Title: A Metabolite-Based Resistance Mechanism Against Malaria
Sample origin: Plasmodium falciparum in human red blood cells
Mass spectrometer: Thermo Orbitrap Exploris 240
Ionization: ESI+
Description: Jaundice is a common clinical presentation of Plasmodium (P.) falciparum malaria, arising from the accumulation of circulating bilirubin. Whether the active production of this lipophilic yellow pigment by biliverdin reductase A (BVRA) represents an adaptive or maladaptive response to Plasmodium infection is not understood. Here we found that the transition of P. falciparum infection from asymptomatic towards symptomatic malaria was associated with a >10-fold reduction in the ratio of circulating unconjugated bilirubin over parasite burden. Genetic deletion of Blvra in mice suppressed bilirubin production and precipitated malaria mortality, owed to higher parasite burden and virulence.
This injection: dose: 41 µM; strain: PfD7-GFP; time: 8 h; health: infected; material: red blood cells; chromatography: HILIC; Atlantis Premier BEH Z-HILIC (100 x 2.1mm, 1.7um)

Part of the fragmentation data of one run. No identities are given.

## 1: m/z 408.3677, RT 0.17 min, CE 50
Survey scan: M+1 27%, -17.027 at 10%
405.3707	615
144.6770	574
119.7248	624
104.9283	529
89.0601	999
88.2181	582
74.3869	584
69.8288	524

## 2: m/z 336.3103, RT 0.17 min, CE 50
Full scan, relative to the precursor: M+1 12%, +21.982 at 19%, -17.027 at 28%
266.5883	865
101.7714	974
100.7305	953
67.2167	999
63.2039	913

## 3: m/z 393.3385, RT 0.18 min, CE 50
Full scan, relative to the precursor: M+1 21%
322.2522	999
251.1670	330
250.1584	304
214.0709	202
117.1413	192
108.8500	182
95.1024	201
70.9307	191

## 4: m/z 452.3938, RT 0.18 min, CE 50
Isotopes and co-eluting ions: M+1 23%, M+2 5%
211.6935	542
89.0597	999
69.6967	479
64.9051	490

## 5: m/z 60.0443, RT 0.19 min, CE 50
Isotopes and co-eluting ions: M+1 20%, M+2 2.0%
60.0443	999
43.0178	324

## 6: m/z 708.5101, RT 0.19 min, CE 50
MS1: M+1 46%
663.4590	69
607.3864	386
551.3289	999
495.2648	923
439.2016	625
425.2279	67
383.1409	581
327.0777	850
251.0469	129
147.1170	64

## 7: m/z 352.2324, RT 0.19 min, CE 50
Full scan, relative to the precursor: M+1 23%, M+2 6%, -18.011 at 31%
233.5263	833
220.6559	765
140.0266	816
122.9068	830
114.7229	999
89.4656	799
66.6027	690
66.1280	748
64.6591	813
64.5879	744

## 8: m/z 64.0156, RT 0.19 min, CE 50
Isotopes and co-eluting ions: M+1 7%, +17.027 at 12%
62.4117	837
61.5044	810
55.6820	826
40.3843	999

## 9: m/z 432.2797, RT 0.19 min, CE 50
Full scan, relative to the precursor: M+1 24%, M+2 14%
388.3073	942
123.8511	876
114.1374	853
113.0412	999

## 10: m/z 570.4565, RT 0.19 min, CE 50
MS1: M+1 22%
228.4221	999
204.3633	737
189.1033	687
182.9405	803
80.4255	711
65.0963	749

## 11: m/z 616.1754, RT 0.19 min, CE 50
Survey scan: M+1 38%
616.1778	762
557.1658	898
498.1501	999
497.1404	787
137.0528	349
70.0971	296

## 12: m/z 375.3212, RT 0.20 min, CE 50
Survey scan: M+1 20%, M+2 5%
231.1374	817
154.8629	966
147.8665	827
141.8468	999
123.0130	798
93.9251	908

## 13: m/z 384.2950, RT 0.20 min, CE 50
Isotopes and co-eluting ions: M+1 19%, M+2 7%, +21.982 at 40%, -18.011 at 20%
271.8603	816
144.9578	628
139.0388	613
59.0491	999

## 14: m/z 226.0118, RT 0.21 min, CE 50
152.5825	999
145.5354	910
99.5330	985
93.5876	929

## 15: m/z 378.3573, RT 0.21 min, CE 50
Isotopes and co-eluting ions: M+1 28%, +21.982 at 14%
140.7641	999
101.1463	934

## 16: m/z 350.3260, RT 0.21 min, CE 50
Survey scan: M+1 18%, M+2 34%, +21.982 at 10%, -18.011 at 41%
337.3326	819
297.5228	798
287.4384	759
269.4899	755
249.7131	914
197.9681	825
159.3650	866
155.4426	820
122.4366	999
85.4425	963
64.6375	923
58.8007	838
50.9883	970

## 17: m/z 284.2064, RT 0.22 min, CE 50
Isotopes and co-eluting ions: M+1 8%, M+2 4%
128.6427	796
110.1970	834
92.2076	772
89.4454	838
87.9933	999
56.5712	699

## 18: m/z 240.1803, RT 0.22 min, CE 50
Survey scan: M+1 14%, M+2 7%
124.7291	997
83.7491	923
58.6531	991
53.5879	999

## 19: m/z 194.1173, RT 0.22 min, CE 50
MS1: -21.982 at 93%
194.1174	380
176.2237	182
148.1115	188
135.0439	999
107.0493	239
71.9909	174
58.0651	318

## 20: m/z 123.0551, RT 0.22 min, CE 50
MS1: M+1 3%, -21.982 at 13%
123.0552	999
80.0497	200

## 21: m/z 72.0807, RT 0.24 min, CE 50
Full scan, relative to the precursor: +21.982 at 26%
72.0808	999
54.6013	167

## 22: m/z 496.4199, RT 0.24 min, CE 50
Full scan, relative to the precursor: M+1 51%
115.1906	999
89.0598	892

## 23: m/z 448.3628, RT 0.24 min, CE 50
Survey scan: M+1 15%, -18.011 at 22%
191.3990	947
140.5871	831
112.7651	880
105.3915	990
92.1468	999
90.3795	864
74.7209	801
54.0399	753

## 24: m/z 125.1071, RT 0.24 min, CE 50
125.1072	999
63.7149	143

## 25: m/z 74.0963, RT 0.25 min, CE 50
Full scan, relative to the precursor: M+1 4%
74.0964	999
46.0651	108

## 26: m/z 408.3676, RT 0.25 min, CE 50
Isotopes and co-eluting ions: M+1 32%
274.1105	750
110.8878	999
94.0531	826
75.0196	949

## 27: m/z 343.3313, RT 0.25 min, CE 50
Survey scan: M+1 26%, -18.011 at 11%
290.4870	999
85.5905	950
83.8790	946
75.0668	999
63.5095	896

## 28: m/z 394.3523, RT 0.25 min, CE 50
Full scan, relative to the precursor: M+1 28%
394.3470	929
323.2563	999
296.0575	433
188.0024	491
134.0952	522
89.1070	450
85.1040	495
50.0761	417
50.0468	444

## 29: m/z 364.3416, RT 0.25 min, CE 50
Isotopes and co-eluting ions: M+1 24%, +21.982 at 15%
269.1473	821
218.3248	795
212.3604	908
131.7506	688
128.1580	999
77.7506	782
51.2205	825

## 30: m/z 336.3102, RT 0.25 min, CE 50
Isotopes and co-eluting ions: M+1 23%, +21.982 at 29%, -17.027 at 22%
166.0213	891
145.9445	999

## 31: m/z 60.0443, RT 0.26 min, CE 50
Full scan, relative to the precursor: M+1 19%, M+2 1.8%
60.0443	999
43.0178	333

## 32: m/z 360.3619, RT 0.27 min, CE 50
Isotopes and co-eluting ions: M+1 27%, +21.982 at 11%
360.3647	613
300.8073	283
268.2998	288
242.0922	324
91.0542	999
77.9742	300
61.0278	301
58.0653	430

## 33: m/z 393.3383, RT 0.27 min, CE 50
322.2543	999
252.2317	175
251.1659	320
208.0799	198
57.0332	187

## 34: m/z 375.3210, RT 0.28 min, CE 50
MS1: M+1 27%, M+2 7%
230.2617	917
165.3787	904
150.6222	951
145.8812	920
131.5488	918
91.5074	999
65.7930	884

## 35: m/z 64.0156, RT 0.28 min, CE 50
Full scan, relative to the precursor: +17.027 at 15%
58.0448	954
47.1957	999

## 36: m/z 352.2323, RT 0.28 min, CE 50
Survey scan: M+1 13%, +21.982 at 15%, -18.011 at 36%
314.1675	954
115.1644	999
103.4869	859
94.5512	920
83.0534	804
71.5080	792
58.9104	862
53.5526	756
52.4818	839

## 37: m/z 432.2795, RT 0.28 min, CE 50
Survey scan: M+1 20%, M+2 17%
188.8218	999
100.0989	769
69.0427	869
58.0882	789

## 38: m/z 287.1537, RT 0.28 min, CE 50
265.0181	202
181.0868	246
180.0811	999
177.0682	873
160.8168	204
99.0810	235
97.0050	441
81.0699	429

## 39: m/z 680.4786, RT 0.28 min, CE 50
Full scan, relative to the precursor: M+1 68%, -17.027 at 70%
508.7607	999
470.6588	863
348.9500	979
344.1197	840
338.2500	821
332.9957	817
101.0174	857
74.0855	806

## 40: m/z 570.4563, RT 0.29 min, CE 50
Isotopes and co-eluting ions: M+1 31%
473.5755	804
422.6653	894
410.0585	860
322.9730	999
290.8678	876
125.9192	882
89.0599	830
74.0870	713

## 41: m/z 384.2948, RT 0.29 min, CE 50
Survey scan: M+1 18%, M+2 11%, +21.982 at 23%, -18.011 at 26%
288.3044	906
270.8106	999
89.7355	881
83.8228	862
75.3034	772
58.4170	745
56.3270	851

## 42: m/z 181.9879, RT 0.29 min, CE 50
96.9713	999
78.3241	936
64.7065	890
46.5315	879

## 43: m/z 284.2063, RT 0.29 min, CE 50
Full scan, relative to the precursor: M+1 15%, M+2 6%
148.6194	790
139.7896	726
90.1541	668
89.0599	999
69.2982	724
58.3507	728

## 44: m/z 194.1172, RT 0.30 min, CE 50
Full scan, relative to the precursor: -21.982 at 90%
194.1171	747
135.0441	999
86.9768	176
61.9154	189
58.0651	293

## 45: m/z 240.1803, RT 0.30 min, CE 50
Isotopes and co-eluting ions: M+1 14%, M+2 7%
143.7652	806
129.0669	999
128.3264	857
115.7732	867
89.9492	798
65.2632	883

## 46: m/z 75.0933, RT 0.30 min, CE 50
68.1691	472
64.0855	344
47.0684	950
46.0650	999

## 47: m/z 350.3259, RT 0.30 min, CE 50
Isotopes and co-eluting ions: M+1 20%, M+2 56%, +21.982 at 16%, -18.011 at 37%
324.1201	887
137.1866	985
118.6698	946
109.5625	789
85.8006	939
79.7870	825
72.8563	939
62.3500	795
51.4529	999

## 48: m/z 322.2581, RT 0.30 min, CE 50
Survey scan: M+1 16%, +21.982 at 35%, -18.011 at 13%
319.5097	892
254.9900	798
144.7836	999
118.9848	786
103.2648	841
74.1644	812
70.6378	756
68.9703	821
56.3181	847

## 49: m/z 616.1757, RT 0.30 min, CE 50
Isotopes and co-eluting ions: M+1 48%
616.1775	934
572.5720	313
557.1656	999
498.1534	868
497.1491	411
494.8120	311
462.0426	307
352.1586	314
193.1888	300
173.1203	322

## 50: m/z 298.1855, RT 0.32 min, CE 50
204.6048	962
157.2469	999
80.7566	918
67.3726	840
50.4393	846

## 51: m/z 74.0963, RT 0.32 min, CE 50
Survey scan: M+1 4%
74.0964	999
46.0651	96

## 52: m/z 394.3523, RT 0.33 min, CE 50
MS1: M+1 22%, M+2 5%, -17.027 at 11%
394.3493	611
323.2573	999
155.8973	420
134.0957	388
52.9546	453

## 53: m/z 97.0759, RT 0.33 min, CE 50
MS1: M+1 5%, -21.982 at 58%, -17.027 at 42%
97.0760	999
45.5980	94

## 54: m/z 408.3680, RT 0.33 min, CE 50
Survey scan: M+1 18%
273.4626	816
107.1748	999
100.6003	929
62.4336	979
59.2413	824

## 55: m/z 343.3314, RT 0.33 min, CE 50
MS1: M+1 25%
280.6345	762
194.5704	999
178.4300	853
92.7433	789
71.4407	822

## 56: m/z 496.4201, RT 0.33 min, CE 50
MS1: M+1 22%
301.0968	738
213.0509	857
131.1010	699
123.1647	872
89.0594	999
70.9014	732

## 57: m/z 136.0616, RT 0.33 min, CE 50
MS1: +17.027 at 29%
136.0623	999
46.3497	149

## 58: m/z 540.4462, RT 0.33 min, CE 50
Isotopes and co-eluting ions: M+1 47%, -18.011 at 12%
305.9005	958
157.4271	999
112.7459	992

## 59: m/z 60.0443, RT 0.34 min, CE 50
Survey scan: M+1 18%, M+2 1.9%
60.0443	999
43.0178	312
42.0338	13

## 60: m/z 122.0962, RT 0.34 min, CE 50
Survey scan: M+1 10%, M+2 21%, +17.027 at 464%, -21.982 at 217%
122.0963	999
54.5631	53
